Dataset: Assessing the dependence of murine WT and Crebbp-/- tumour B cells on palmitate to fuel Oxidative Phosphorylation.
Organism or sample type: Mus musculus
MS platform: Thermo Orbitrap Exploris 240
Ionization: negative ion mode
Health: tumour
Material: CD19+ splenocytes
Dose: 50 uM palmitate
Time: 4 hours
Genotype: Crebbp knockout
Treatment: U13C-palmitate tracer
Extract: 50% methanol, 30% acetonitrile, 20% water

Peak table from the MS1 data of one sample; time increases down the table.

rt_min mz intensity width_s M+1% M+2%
0.17 237.124 7.7e5 11 - -
0.22 80.965 7.6e5 6 - -
0.23 165.058 9.7e4 10 - -
0.30 106.041 2.2e5 4 - -
0.41 237.124 7.7e5 9 - -
0.44 106.041 1.4e5 5 - -
0.44 74.025 8.1e4 8 - -
0.51 165.058 1.0e5 7 - -
0.51 76.988 5.9e4 6 - -
0.52 166.057 9.2e4 6 - -
0.52 166.060 4.7e4 12 - -
0.54 74.025 8.9e4 12 - -
0.60 106.041 1.1e5 6 - -
0.63 116.929 1.8e5 35 - -
0.63 194.906 1.5e5 31 - -
0.71 237.124 7.5e5 20 - -
0.78 74.025 8.8e4 15 - -
0.84 166.051 6.5e4 36 - -
0.89 165.058 9.9e4 12 - -
0.94 106.041 1.4e5 5 - -
0.99 166.057 1.3e5 4 - -
0.99 74.025 8.4e4 11 - -
0.99 166.060 4.1e4 18 - -
1.00 80.965 7.6e5 5 - -
1.00 165.058 9.5e4 8 - -
1.00 79.957 7.9e4 58 - -
1.08 166.059 4.9e4 26 - -
1.10 166.057 1.1e5 6 - -
1.15 98.394 8.0e4 6 - -
1.16 821.535 1.4e5 13 - -
1.16 856.510 9.0e4 6 - -
1.16 843.518 8.3e4 6 67 -
1.18 763.572 6.8e5 8 32 19
1.18 771.519 6.2e5 11 - -
1.18 769.503 4.0e5 7 47 -
1.18 745.503 3.4e5 8 - -
1.18 819.519 3.2e5 10 68 -
1.18 817.503 2.4e5 6 57 -
1.18 779.626 2.1e5 8 36 107
1.18 797.535 2.0e5 11 41 -
1.18 793.503 1.6e5 9 48 -
1.18 83.058 1.2e5 9 - -
1.18 785.556 1.1e5 7 - -
1.18 761.556 1.1e5 10 - -
1.18 865.502 5.7e4 4 - -
1.18 811.570 5.2e4 5 - -
1.18 83.170 4.8e4 5 - -
1.18 787.571 4.1e4 4 - -
1.19 838.561 6.4e5 8 48 13
1.19 832.514 6.2e5 7 77 -
1.19 795.519 3.8e5 11 48 -
1.19 98.395 3.0e5 6 - -
1.19 881.519 2.6e5 7 - -
1.19 92.726 2.3e5 7 - -
1.19 869.554 1.7e5 5 58 -
1.19 852.591 1.6e5 5 37 -
1.19 850.582 1.5e5 6 63 -
1.19 98.507 1.4e5 7 - -
1.19 92.838 1.1e5 6 - -
1.19 402.745 8.7e4 6 - -
1.19 872.569 8.2e4 7 - -
1.19 789.587 7.7e4 6 - -
1.19 845.534 7.3e4 8 - -
1.19 95.281 7.2e4 6 - -
1.19 719.487 6.8e4 5 - -
1.19 669.296 6.7e4 5 - -
1.19 828.591 6.5e4 4 - -
1.19 90.059 6.0e4 5 - -
1.19 273.127 4.6e4 5 - -
1.19 791.595 4.6e4 5 - -
1.21 760.513 7.1e5 7 42 -
1.21 873.572 6.6e5 8 38 -
1.21 784.514 3.9e5 7 50 50
1.21 416.761 3.8e5 8 56 -
1.21 861.550 3.7e5 8 45 21
1.21 822.552 3.6e5 7 47 27
1.21 782.498 3.4e5 8 45 -
1.21 473.282 2.8e5 15 34 -
1.21 826.583 1.6e5 7 - -
1.21 392.761 1.3e5 8 54 -
1.21 98.171 1.2e5 6 - -
1.21 871.535 1.2e5 7 85 -
1.21 792.519 1.1e5 5 - -
1.21 418.777 7.4e4 5 - -
1.21 378.745 6.0e4 4 - -
1.21 87.393 6.0e4 5 - -
1.21 98.283 5.2e4 5 - -
1.21 89.611 4.6e4 4 - -
1.22 421.226 6.5e5 13 18 -
1.22 758.498 4.9e5 9 42 -
1.22 732.482 1.7e5 7 34 -
1.22 404.761 1.2e5 10 70 -
1.22 397.227 1.0e5 12 - -
1.22 743.487 8.1e4 5 - -
1.22 240.927 5.8e4 5 - -
1.24 772.529 6.7e5 22 - -
1.24 767.544 4.6e5 23 - -
1.24 776.560 3.4e5 20 65 -
1.24 587.385 3.0e5 8 68 -
1.24 315.075 2.1e5 13 - -
